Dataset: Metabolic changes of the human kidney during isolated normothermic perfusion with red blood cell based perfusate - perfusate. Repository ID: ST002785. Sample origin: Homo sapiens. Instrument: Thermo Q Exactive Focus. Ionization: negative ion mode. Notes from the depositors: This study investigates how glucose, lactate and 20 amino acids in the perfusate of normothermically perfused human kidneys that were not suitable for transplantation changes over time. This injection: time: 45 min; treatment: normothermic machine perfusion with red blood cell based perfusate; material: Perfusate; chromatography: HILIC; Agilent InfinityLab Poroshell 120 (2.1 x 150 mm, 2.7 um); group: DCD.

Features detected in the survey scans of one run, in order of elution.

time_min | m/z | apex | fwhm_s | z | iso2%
11.36 | 163.025 | 2.3e5 | 30 | - | -
11.36 | 463.978 | 1.6e5 | 13 | - | -
11.36 | 96.976 | 1.2e5 | 21 | - | -
11.36 | 229.012 | 8.8e4 | 13 | - | -
11.36 | 157.005 | 6.4e4 | 195 | - | -
11.36 | 175.036 | 4.3e4 | 11 | - | -
11.36 | 226.072 | 3.6e4 | 11 | - | -
11.36 | 418.030 | 1.2e5 | 11 | 1 | 34
11.37 | 645.186 | 7.6e4 | 13 | 1 | -
11.37 | 566.190 | 7.4e4 | 11 | - | -
11.37 | 566.157 | 7.3e4 | 6 | 1 | -
11.37 | 140.986 | 5.2e4 | 3 | - | -
11.37 | 125.900 | 3.8e4 | 4 | - | -
11.37 | 96.986 | 3.6e4 | 4 | - | -
11.38 | 861.266 | 1.6e5 | 9 | - | -
11.38 | 348.103 | 1.4e5 | 73 | - | -
11.38 | 539.138 | 4.6e4 | 9 | - | -
11.38 | 525.143 | 4.5e4 | 10 | - | -
11.38 | 460.084 | 3.1e4 | 12 | - | -
11.38 | 461.980 | 1.8e5 | 11 | - | -
11.38 | 1007.320 | 5.6e4 | 6 | 1 | -
11.38 | 585.164 | 4.8e4 | 7 | - | -
11.38 | 122.032 | 3.3e4 | 4 | - | -
11.39 | 790.243 | 1.4e5 | 11 | 1 | 25
11.39 | 167.983 | 7.0e4 | 42 | - | -
11.39 | 318.095 | 6.0e4 | 9 | - | -
11.39 | 245.015 | 4.4e4 | 41 | - | -
11.39 | 228.004 | 4.0e4 | 32 | - | -
11.39 | 96.977 | 3.5e4 | 28 | - | -
11.39 | 229.002 | 3.2e4 | 24 | - | -
11.39 | 242.080 | 9.0e4 | 9 | - | -
11.39 | 549.166 | 8.4e4 | 11 | - | -
11.39 | 119.070 | 4.4e4 | 3 | - | -
11.39 | 168.990 | 3.9e4 | 13 | - | -
11.39 | 125.024 | 3.1e4 | 22 | - | -
11.39 | 147.946 | 2.9e4 | 42 | - | -
11.40 | 221.066 | 6.0e4 | 21 | - | -
11.41 | 862.270 | 6.2e4 | 8 | - | -
11.41 | 317.119 | 4.9e4 | 9 | - | -
11.41 | 110.985 | 8.0e4 | 17 | - | -
11.43 | 119.069 | 5.0e4 | 17 | - | -
11.43 | 331.114 | 3.5e4 | 10 | - | -
11.43 | 190.035 | 4.5e4 | 16 | - | -
11.44 | 232.979 | 3.7e4 | 24 | - | -
11.44 | 125.900 | 3.1e4 | 3 | - | -
11.44 | 96.986 | 3.0e4 | 3 | - | -
11.44 | 214.048 | 1.2e5 | 12 | - | -
11.46 | 98.972 | 2.0e5 | 19 | - | -
11.46 | 202.035 | 8.6e4 | 17 | - | -
11.46 | 76.970 | 4.3e4 | 36 | - | -
11.46 | 225.008 | 3.6e4 | 10 | - | -
11.46 | 168.050 | 1.1e5 | 67 | - | -
11.47 | 157.087 | 7.0e4 | 29 | - | -
11.47 | 403.076 | 3.4e4 | 8 | - | -
11.48 | 602.142 | 8.0e4 | 8 | 1 | -
11.48 | 125.900 | 3.9e4 | 3 | - | -
11.48 | 371.082 | 1.1e5 | 16 | - | -
11.48 | 210.992 | 5.0e4 | 17 | - | -
11.48 | 140.986 | 4.8e4 | 7 | - | -
11.49 | 427.007 | 5.4e4 | 11 | - | -
11.49 | 173.072 | 4.4e4 | 36 | - | -
11.49 | 96.986 | 3.1e4 | 4 | - | -
11.49 | 271.093 | 1.5e5 | 10 | 1 | -
11.49 | 158.993 | 1.4e5 | 13 | - | -
11.49 | 364.055 | 4.1e4 | 23 | - | -
11.49 | 431.016 | 3.8e4 | 7 | - | -
11.50 | 311.086 | 5.6e4 | 9 | - | -
11.50 | 576.189 | 4.6e4 | 8 | - | -
11.50 | 189.088 | 4.1e4 | 9 | - | -
11.51 | 122.033 | 3.4e4 | 5 | - | -
11.51 | 167.057 | 1.2e5 | 77 | - | -
11.51 | 125.900 | 4.1e4 | 5 | - | -
11.52 | 270.877 | 3.6e4 | 7 | - | -
11.52 | 210.910 | 3.4e4 | 10 | - | -
11.52 | 386.049 | 1.2e5 | 9 | - | -
11.52 | 723.198 | 6.9e4 | 10 | - | -
11.52 | 274.824 | 6.1e4 | 38 | - | -
11.52 | 306.082 | 4.3e4 | 9 | - | -
11.52 | 232.998 | 2.9e4 | 10 | - | -
11.53 | 290.088 | 2.1e5 | 10 | - | -
11.53 | 373.065 | 1.2e5 | 9 | - | -
11.53 | 176.064 | 5.1e4 | 13 | - | -
11.54 | 159.077 | 3.0e4 | 3 | - | -
11.54 | 175.024 | 9.4e4 | 11 | - | -
11.54 | 272.826 | 6.4e4 | 13 | - | -
11.54 | 384.055 | 3.4e4 | 11 | - | -
11.55 | 162.041 | 6.1e4 | 14 | - | -
11.55 | 96.995 | 3.3e4 | 10 | - | -
11.55 | 287.081 | 2.7e5 | 62 | - | -
11.55 | 156.005 | 1.1e5 | 198 | - | -
11.55 | 216.928 | 8.4e4 | 5 | - | -
11.55 | 195.906 | 7.8e4 | 7 | - | -
11.55 | 100.985 | 5.7e4 | 23 | - | -
11.55 | 189.004 | 3.9e4 | 13 | - | -
11.55 | 159.965 | 3.8e4 | 7 | - | -
11.55 | 159.077 | 3.8e4 | 4 | - | -
11.55 | 154.014 | 3.7e4 | 10 | - | -
11.55 | 272.876 | 3.5e4 | 8 | - | -
11.55 | 198.893 | 3.4e4 | 7 | - | -
11.55 | 175.946 | 3.3e4 | 9 | - | -
